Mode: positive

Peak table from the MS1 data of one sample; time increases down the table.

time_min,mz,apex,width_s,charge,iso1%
12.90,182.968,5.1e1,2,-,-
12.90,112.516,3.1e1,13,-,-
12.90,108.959,1.4e1,4,-,-
12.90,130.967,1.4e1,15,-,-
12.90,101.068,2.2e1,9,-,-
12.91,156.991,1.7e1,4,-,-
12.91,531.269,1.4e1,3,-,-
12.92,385.296,5.4e1,13,-,-
12.93,158.964,4.5e1,30,-,-
12.93,100.011,2.5e1,7,-,-
12.94,143.961,5.6e1,13,-,-
12.94,385.289,5.0e1,4,-,-
12.95,128.950,1.9e1,6,-,-
12.95,115.966,3.8e1,21,-,-
12.96,473.344,2.4e1,6,-,-
12.96,517.371,1.4e1,4,-,-
12.98,138.989,1.3e1,3,-,-
13.00,143.958,5.0e1,6,-,-
13.00,245.875,1.6e1,3,-,-
13.00,125.965,1.5e1,4,-,-
13.02,113.016,3.1e1,52,-,-
13.03,126.972,1.5e1,4,-,-
13.04,154.970,3.1e1,3,-,-
13.04,509.286,1.5e1,9,-,-
13.05,337.270,4.6e1,13,-,-
13.06,186.979,4.5e1,8,-,-
13.06,139.991,7.7e1,10,-,-
13.06,141.963,6.6e1,7,-,-
13.07,100.012,2.3e1,13,-,-
13.08,112.518,3.1e1,10,-,-
13.09,241.888,2.9e1,5,-,-
13.10,137.969,2.3e1,4,-,-
13.10,101.506,1.4e1,9,-,-
13.11,154.967,3.8e1,6,-,-
13.11,125.970,1.9e1,15,-,-
13.11,128.949,1.6e1,4,-,-
13.12,145.954,2.4e1,7,-,-
13.12,144.978,1.8e1,5,-,-
13.13,284.915,1.4e1,4,-,-
13.14,338.283,1.5e1,3,-,-
13.15,165.986,2.7e1,12,-,-
13.16,143.961,6.3e1,14,-,-
13.16,141.981,3.9e1,3,-,-
13.16,241.878,2.5e1,3,-,-
13.17,117.962,1.5e1,4,-,-
13.17,112.520,3.2e1,2,-,-
13.17,531.390,2.1e1,5,-,-
13.18,182.966,6.0e1,22,-,-
13.18,341.270,3.9e1,6,-,-
13.18,142.992,2.0e1,7,-,-
13.21,115.963,3.0e1,6,-,-
13.21,531.267,1.9e1,12,-,-
13.23,223.988,3.8e1,6,-,-
13.23,140.996,4.3e1,21,-,-
13.24,154.966,2.8e1,3,-,-
13.25,138.970,1.8e1,5,-,-
13.26,137.960,1.6e1,4,-,-
13.27,139.991,7.2e1,6,-,-
13.27,101.071,2.8e1,22,-,-
13.27,575.419,1.5e1,4,-,-
13.28,154.969,3.5e1,4,-,-
13.28,128.951,1.9e1,7,-,-
13.29,140.948,1.5e1,6,-,-
13.30,115.967,4.2e1,5,-,-
13.33,256.913,1.5e1,4,-,-
13.34,115.964,2.9e1,4,-,-
13.36,141.989,3.3e1,4,-,-
13.36,138.971,1.7e1,3,-,-
13.36,117.961,1.6e1,5,-,-
13.36,526.432,1.5e1,6,-,-
13.37,243.887,3.8e1,11,-,-
13.37,154.968,3.6e1,5,-,-
13.37,165.989,3.2e1,13,-,-
13.37,487.369,2.6e1,4,-,-
13.39,182.964,6.3e1,8,-,-
13.39,140.998,4.4e1,9,-,-
13.39,113.017,3.4e1,16,-,-
13.39,531.380,1.7e1,3,-,-
13.39,156.984,1.4e1,3,-,-
13.39,482.398,1.3e1,7,-,-
13.40,140.955,2.4e1,4,-,-
13.41,186.975,4.7e1,13,-,-
13.41,141.958,4.2e1,7,-,-
13.42,137.964,1.8e1,6,-,-
13.44,223.990,4.2e1,11,1,22
13.44,158.961,3.1e1,5,-,-
13.45,100.012,2.7e1,15,-,-
13.46,143.962,7.2e1,13,-,-
13.46,101.070,2.9e1,5,-,-
13.46,241.886,2.3e1,7,-,-
13.47,115.966,3.6e1,16,-,-
13.47,165.986,3.1e1,5,-,-
13.48,223.994,3.8e1,3,-,-
13.50,154.972,4.1e1,6,-,-
13.50,113.963,2.5e1,4,-,-
13.50,443.339,3.4e1,4,-,-
13.51,165.993,1.8e1,5,-,-
13.52,112.518,3.7e1,11,-,-
13.52,487.354,2.9e1,3,-,-
13.53,101.511,1.5e1,5,-,-
13.54,256.913,1.5e1,7,-,-
13.55,182.962,6.3e1,6,-,-
13.55,113.967,3.0e1,13,-,-
13.56,142.991,2.6e1,8,-,-
13.57,223.989,5.2e1,16,-,-
13.61,141.982,5.2e1,6,-,-
13.61,100.010,2.0e1,4,-,-
13.62,145.956,3.3e1,24,-,-
13.62,536.513,1.3e1,3,-,-
13.62,290.608,1.3e1,6,-,-
13.63,312.262,3.5e1,5,-,-
13.64,154.970,3.2e1,5,-,-
13.65,165.988,2.7e1,8,-,-
13.65,144.984,2.4e1,8,-,-
13.66,465.265,4.8e1,6,-,-
13.66,541.190,1.8e1,7,-,-
13.67,186.981,4.3e1,14,-,-
13.68,506.258,2.2e1,12,-,-
13.69,110.018,3.8e1,17,-,-
13.69,540.194,1.3e1,5,-,-
13.72,539.197,3.9e1,11,-,-
13.72,138.973,1.3e1,3,-,-
13.73,101.070,2.7e1,4,-,-
13.75,447.251,4.6e1,15,-,-
13.75,537.203,1.4e1,7,-,-
13.77,117.961,1.8e1,10,-,-
13.77,158.959,2.2e1,6,-,-
13.77,183.961,1.6e1,8,-,-
13.78,154.971,3.1e1,5,-,-
13.79,182.962,6.0e1,8,-,-
13.79,465.260,5.5e1,16,1,20
13.79,312.258,3.4e1,17,-,-
13.80,101.073,2.5e1,14,-,-
13.80,108.960,1.4e1,4,-,-
13.81,142.990,2.7e1,10,-,-
13.81,429.314,2.0e1,5,-,-
13.82,101.069,2.4e1,6,-,-
13.83,506.257,2.0e1,4,-,-
13.83,184.983,7.3e1,3,-,-
13.84,100.011,2.5e1,23,-,-
13.84,313.911,1.5e1,5,-,-
13.84,751.525,1.3e1,6,-,-
13.86,158.962,2.0e1,3,-,-
13.88,243.886,3.8e1,12,-,-
13.88,186.974,3.6e1,6,-,-
13.88,115.966,3.3e1,7,-,-
13.88,137.962,1.5e1,6,-,-
13.88,145.958,2.9e1,5,-,-
13.88,241.883,2.8e1,10,-,-
13.88,178.995,1.4e1,5,-,-
13.88,337.279,1.3e1,5,-,-
13.89,473.344,2.6e1,4,-,-
13.89,100.956,1.4e1,3,-,-
13.90,101.073,2.8e1,5,-,-
13.90,142.992,2.7e1,4,-,-
13.90,165.990,2.5e1,3,-,-
13.90,506.264,2.1e1,6,-,-
13.91,483.272,2.4e1,4,-,-
13.91,270.099,1.6e1,5,-,-
13.91,424.374,1.5e1,4,-,-
13.92,284.911,1.9e1,12,-,-
13.93,443.339,1.8e1,4,-,-
13.94,399.315,2.5e1,8,-,-
13.94,385.299,1.8e1,8,-,-
13.94,448.250,1.7e1,7,-,-
13.94,465.268,4.5e1,6,-,-
13.94,138.976,2.2e1,6,-,-
13.95,144.983,1.9e1,4,-,-
13.96,113.015,4.2e1,21,-,-
13.96,447.253,4.1e1,5,-,-
13.98,117.963,1.6e1,8,-,-
13.99,141.987,4.9e1,3,-,-
13.99,510.500,1.4e1,8,-,-
13.99,541.192,1.4e1,3,-,-
13.99,312.269,2.7e1,4,-,-
13.99,142.993,2.7e1,8,-,-
14.00,140.995,5.9e1,41,-,-
14.01,145.956,3.6e1,10,-,-
14.01,137.965,1.7e1,8,-,-
14.01,610.633,1.5e1,5,-,-
14.04,115.967,3.6e1,18,-,-
14.04,154.969,2.6e1,5,-,-
14.05,313.903,1.4e1,6,-,-
14.05,286.905,1.3e1,8,-,-
14.05,223.995,4.8e1,4,-,-
14.05,138.970,1.4e1,4,-,-
14.06,111.520,6.5e1,96,-,-
14.08,243.884,4.8e1,7,-,-
14.08,112.517,4.1e1,26,-,-
14.08,113.018,3.0e1,4,-,-
14.08,101.068,2.4e1,4,-,-
14.09,141.984,4.8e1,9,-,-
14.09,241.884,3.2e1,5,-,-
14.09,144.980,1.6e1,3,-,-
14.10,243.888,5.2e1,12,-,-
14.10,100.012,1.8e1,4,-,-
14.10,620.627,1.8e1,5,-,-
14.10,564.542,1.6e1,6,-,-
14.10,355.281,2.2e1,10,-,-
14.10,125.967,1.5e1,5,-,-
14.10,454.444,1.5e1,3,-,-
14.11,355.289,2.0e1,4,-,-
14.11,575.419,1.6e1,4,-,-
14.12,452.424,1.8e1,4,-,-
14.12,508.470,1.4e1,5,-,-
14.12,183.963,1.4e1,5,-,-
14.13,570.463,1.9e1,4,-,-
14.14,142.992,2.4e1,8,-,-
14.14,466.433,1.8e1,6,-,-
14.14,224.992,1.5e1,4,-,-
14.15,186.981,4.3e1,4,-,-
14.15,101.506,1.6e1,9,-,-
14.15,480.466,1.5e1,5,-,-
14.15,540.553,1.4e1,4,-,-
14.16,165.990,2.0e1,13,-,-
14.16,492.457,1.9e1,6,-,-
14.16,490.449,1.8e1,3,-,-
14.16,117.958,1.3e1,6,-,-
14.17,606.584,1.8e1,4,-,-
14.17,646.632,1.6e1,3,-,-
14.18,183.960,1.5e1,3,-,-
14.18,536.539,1.4e1,4,-,-
14.19,165.985,2.4e1,5,-,-
14.19,506.486,1.4e1,4,-,-
14.20,138.978,2.7e1,9,-,-
14.20,113.966,1.8e1,3,-,-
14.20,596.631,1.3e1,2,-,-
14.21,487.355,2.5e1,10,-,-
14.21,602.558,1.4e1,4,-,-
14.21,112.517,4.0e1,35,-,-
14.21,144.979,2.4e1,5,-,-
14.22,466.442,2.5e1,4,-,-
14.22,114.015,1.5e1,6,-,-
14.23,452.417,2.0e1,5,-,-
14.23,450.408,1.5e1,6,-,-
14.23,646.625,1.3e1,4,-,-
14.24,145.957,3.3e1,3,-,-
14.24,494.468,2.0e1,5,-,-
14.24,492.458,1.7e1,6,-,-
14.24,570.470,1.5e1,4,-,-
14.25,158.963,2.4e1,13,-,-
14.25,138.970,1.8e1,4,-,-
14.26,564.548,2.6e1,7,-,-
14.26,426.416,1.3e1,5,-,-
14.27,113.963,1.7e1,4,-,-
14.27,524.518,1.9e1,9,-,-
14.28,186.978,4.3e1,9,-,-
14.28,536.521,2.2e1,3,-,-
14.28,144.983,1.8e1,3,-,-
14.28,575.421,1.4e1,6,-,-
14.29,115.969,3.6e1,3,-,-
14.30,110.017,2.3e1,20,-,-
14.30,576.543,2.0e1,2,-,-
14.30,552.554,1.9e1,7,-,-
14.30,526.441,1.8e1,4,-,-
14.31,478.443,2.1e1,10,-,-
14.31,548.520,1.6e1,7,-,-
14.31,551.530,1.4e1,5,-,-
14.32,223.986,5.6e1,5,-,-
14.32,154.969,2.2e1,5,-,-
14.32,594.602,2.0e1,4,-,-
14.32,186.980,4.5e1,10,-,-
14.32,487.366,3.6e1,8,-,-
14.32,614.550,1.3e1,5,-,-
14.33,110.020,2.4e1,11,-,-
14.33,564.540,2.1e1,2,-,-
14.33,648.632,1.6e1,3,-,-
14.34,508.485,2.3e1,4,-,-
14.34,144.977,2.0e1,4,-,-
14.34,454.435,1.7e1,4,-,-
14.37,492.450,2.7e1,4,-,-
14.37,142.989,2.6e1,10,-,-
14.37,158.964,1.8e1,6,-,-
14.37,444.335,1.3e1,2,-,-
14.38,554.563,2.5e1,9,-,-
14.38,484.476,1.5e1,5,-,-
14.38,624.638,1.4e1,2,-,-
14.38,505.466,1.3e1,2,-,-
14.38,443.337,4.7e1,8,-,-
14.38,480.452,2.2e1,15,-,-
14.38,592.581,1.8e1,4,1,56
14.39,399.313,3.6e1,8,-,-
14.39,534.494,2.3e1,6,-,-
14.39,520.491,1.8e1,3,-,-
14.40,634.638,1.9e1,7,-,-
14.40,224.993,1.7e1,5,-,-
14.40,178.989,1.3e1,9,-,-
14.41,145.956,3.5e1,11,-,-
14.41,454.447,2.0e1,2,-,-
14.42,243.891,4.9e1,5,-,-
14.42,355.278,2.2e1,7,-,-
14.42,608.618,2.1e1,6,-,-
14.42,484.489,1.3e1,3,-,-
14.43,141.955,3.3e1,3,-,-
14.43,154.968,2.8e1,5,-,-
14.43,165.993,2.2e1,3,-,-
14.43,399.307,3.6e1,9,-,-
14.43,355.286,3.0e1,6,-,-
14.43,506.473,2.6e1,11,-,-
14.43,534.507,2.5e1,4,-,-
14.43,604.589,2.1e1,6,-,-
14.43,113.968,1.9e1,4,-,-
14.44,487.367,2.6e1,4,-,-
14.45,141.988,4.6e1,3,-,-
14.46,223.989,5.7e1,17,-,-
14.46,508.491,2.5e1,8,-,-
14.46,504.449,2.3e1,5,-,-
14.46,144.985,1.4e1,7,-,-
14.47,142.990,2.9e1,10,-,-
14.47,522.496,1.9e1,8,-,-
14.47,137.966,1.7e1,9,-,-
14.47,244.884,1.4e1,6,-,-
14.47,156.990,1.4e1,8,-,-
14.48,520.483,2.2e1,6,-,-
14.48,610.617,1.9e1,9,-,-
14.49,566.559,2.6e1,7,-,-
14.49,183.965,1.7e1,3,-,-
14.50,590.566,2.3e1,6,-,-
14.50,504.460,2.2e1,5,-,-
14.51,100.954,1.5e1,3,-,-
14.52,568.570,2.9e1,9,-,-
14.52,478.430,2.1e1,5,-,-
14.52,539.538,1.4e1,9,-,-
14.53,284.910,2.1e1,5,-,-
14.53,630.605,1.8e1,5,-,-
14.53,470.465,1.5e1,4,-,-
14.53,442.439,1.4e1,5,-,-
14.54,480.455,2.8e1,7,-,-
14.54,632.611,2.3e1,5,-,-
14.54,466.441,2.9e1,4,-,-
14.54,245.885,2.8e1,12,-,-
14.54,590.579,2.0e1,4,-,-
14.54,448.246,1.5e1,4,-,-
14.55,456.461,2.2e1,5,-,-
14.57,138.975,2.7e1,5,-,-
14.58,141.957,3.2e1,4,-,-
14.58,256.264,2.0e1,4,-,-
14.58,440.422,1.4e1,5,-,-
14.59,630.587,1.9e1,5,-,-
14.60,140.998,4.8e1,5,-,-
14.60,480.448,3.4e1,5,-,-
14.60,620.612,2.9e1,9,-,-
14.60,562.517,2.4e1,4,-,-
14.60,518.477,1.8e1,7,-,-
14.60,481.459,1.7e1,5,-,-
14.60,555.563,1.4e1,5,-,-
14.60,635.617,1.3e1,10,-,-
14.60,466.275,1.5e1,7,-,-
14.60,101.013,1.4e1,4,-,-
14.61,223.987,5.7e1,11,-,-
14.61,650.652,2.2e1,3,-,-
14.61,660.650,1.8e1,4,-,-
14.62,534.495,2.6e1,4,-,-
14.62,507.474,1.9e1,6,-,-
14.63,592.587,2.8e1,7,-,-
14.63,286.908,1.7e1,5,-,-
14.63,493.450,1.4e1,4,-,-
14.64,580.587,3.2e1,7,-,-
14.64,484.489,1.9e1,4,-,-
14.64,600.555,1.6e1,3,-,-
14.64,662.645,1.5e1,3,-,-
14.65,245.879,2.4e1,9,-,-
14.65,448.265,2.4e1,4,-,-
14.65,525.528,1.5e1,7,-,-
14.65,469.454,1.4e1,5,-,-
14.65,531.467,1.4e1,6,-,-
14.65,482.463,4.3e1,6,-,-
14.65,520.485,4.0e1,6,-,-
14.65,634.624,2.9e1,5,-,-
14.65,355.279,1.8e1,4,-,-
14.65,158.968,1.7e1,2,-,-
14.66,518.470,3.1e1,5,-,-
14.66,141.960,2.8e1,6,-,-
14.66,183.969,2.0e1,4,-,-
14.66,490.451,1.9e1,7,-,-
14.66,478.434,1.8e1,5,-,-
14.66,607.590,1.7e1,4,-,-
14.67,508.483,3.7e1,4,1,50
14.67,511.498,1.9e1,5,-,-
14.67,670.621,1.7e1,4,-,-
14.68,145.957,3.8e1,16,-,-
14.68,620.620,3.1e1,4,1,53
14.68,498.498,2.9e1,6,-,-
14.68,659.283,2.3e1,6,-,-
14.68,142.986,1.9e1,8,-,-
14.68,595.595,1.7e1,10,-,-
14.68,533.489,1.5e1,2,-,-
14.68,558.507,1.5e1,3,-,-
14.68,479.443,1.4e1,7,-,-
14.69,186.981,4.0e1,5,-,-
14.69,660.635,2.0e1,3,-,-
14.69,399.307,1.8e1,10,-,-
14.69,577.562,1.3e1,4,-,-
14.70,566.569,3.7e1,9,-,-
14.70,480.454,3.0e1,7,-,-
14.70,608.619,2.9e1,4,-,-
14.70,638.313,2.3e1,5,-,-
14.70,413.279,2.1e1,7,-,-
14.70,672.659,1.9e1,3,-,-
14.71,622.617,3.3e1,10,-,-
